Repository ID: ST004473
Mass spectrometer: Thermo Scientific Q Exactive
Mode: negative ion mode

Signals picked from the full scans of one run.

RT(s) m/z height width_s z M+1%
134 411.202 2.8e5 3 - -
134 383.336 2.3e5 2 - -
134 592.227 1.7e5 2 - -
135 395.353 1.3e6 5 - -
135 392.317 1.1e6 5 1 28
135 359.296 9.5e5 4 1 22
135 243.197 7.6e5 5 - -
135 657.488 5.4e5 3 - -
135 409.237 3.8e5 3 - -
135 455.302 3.6e5 4 - -
135 225.077 3.4e5 4 - -
135 523.436 3.3e5 5 - -
135 747.518 3.1e5 4 - -
135 499.364 2.9e5 5 - -
135 385.114 2.7e5 4 - -
135 201.113 2.5e5 5 - -
135 443.302 2.4e5 4 - -
135 497.385 2.3e5 8 - -
135 443.193 2.3e5 2 - -
135 303.109 2.2e5 1 - -
135 326.315 1.9e5 2 - -
135 337.093 1.8e5 7 - -
135 357.280 1.3e6 5 - -
135 169.087 1.1e6 6 - -
135 509.421 8.4e5 5 - -
135 334.283 3.5e5 4 - -
135 285.135 3.2e5 6 - -
135 323.296 3.1e5 3 - -
135 497.421 3.0e5 3 - -
135 469.317 2.7e5 4 - -
135 415.234 2.5e5 5 - -
135 521.384 2.5e5 2 - -
135 155.071 2.3e5 3 - -
135 368.317 1.3e6 4 1 22
135 223.098 8.7e5 4 - -
135 335.296 8.0e5 5 - -
135 303.072 7.6e5 2 - -
135 407.317 6.1e5 7 - -
135 281.104 4.5e5 3 - -
135 263.131 4.4e5 4 - -
135 347.134 4.1e5 6 - -
135 551.432 3.6e5 6 - -
135 421.333 3.3e5 3 - -
135 295.192 2.9e5 3 - -
135 457.281 2.8e5 5 - -
135 342.247 2.6e5 2 - -
135 259.155 2.3e5 2 - -
135 401.254 2.2e5 4 - -
135 229.181 1.5e6 10 - -
135 423.349 1.1e6 5 - -
135 399.221 1.0e6 5 - -
135 633.489 9.9e5 3 1 56
135 363.210 6.2e5 5 - -
135 495.406 4.9e5 6 - -
135 745.502 4.8e5 5 - -
135 635.504 3.7e5 2 - -
135 385.236 3.7e5 4 - -
135 385.223 3.6e5 5 - -
135 457.317 3.5e5 5 - -
135 171.012 3.1e5 5 - -
135 785.498 3.1e5 2 - -
135 216.169 2.9e5 2 - -
135 553.447 2.7e5 2 - -
135 211.134 2.7e5 5 - -
135 509.348 2.7e5 3 - -
135 565.448 2.6e5 4 - -
135 384.284 2.5e5 3 - -
136 333.280 1.4e6 5 - -
136 437.364 1.2e6 5 1 32
136 303.031 9.9e5 5 - -
136 455.375 7.6e5 5 - -
136 493.390 6.2e5 6 - -
136 481.426 4.7e5 5 - -
136 241.108 4.1e5 3 - -
136 270.144 3.8e5 3 - -
136 215.056 3.6e5 3 - -
136 367.176 3.3e5 3 - -
136 654.302 3.2e5 5 - -
136 483.297 3.1e5 2 - -
136 281.397 8.1e5 2 - -
136 375.311 4.0e5 3 - -
136 459.345 3.4e5 5 - -
136 115.921 3.2e5 7 - -
136 586.492 9.3e5 4 - -
136 424.352 4.4e5 4 - -
136 279.379 4.2e5 2 - -
137 286.604 1.4e6 6 - -
137 609.489 1.1e6 5 1 40
137 613.521 1.0e6 4 1 58
137 453.359 8.6e5 9 - -
137 591.536 8.2e5 3 - -
137 469.390 7.9e5 5 - -
137 593.551 6.2e5 4 - -
137 383.135 5.5e5 5 - -
137 261.076 4.9e5 3 - -
137 208.976 4.5e5 2 - -
137 495.442 4.3e5 2 - -
137 581.551 4.2e5 3 - -
137 135.971 4.0e5 2 - -
137 363.253 2.3e5 2 - -
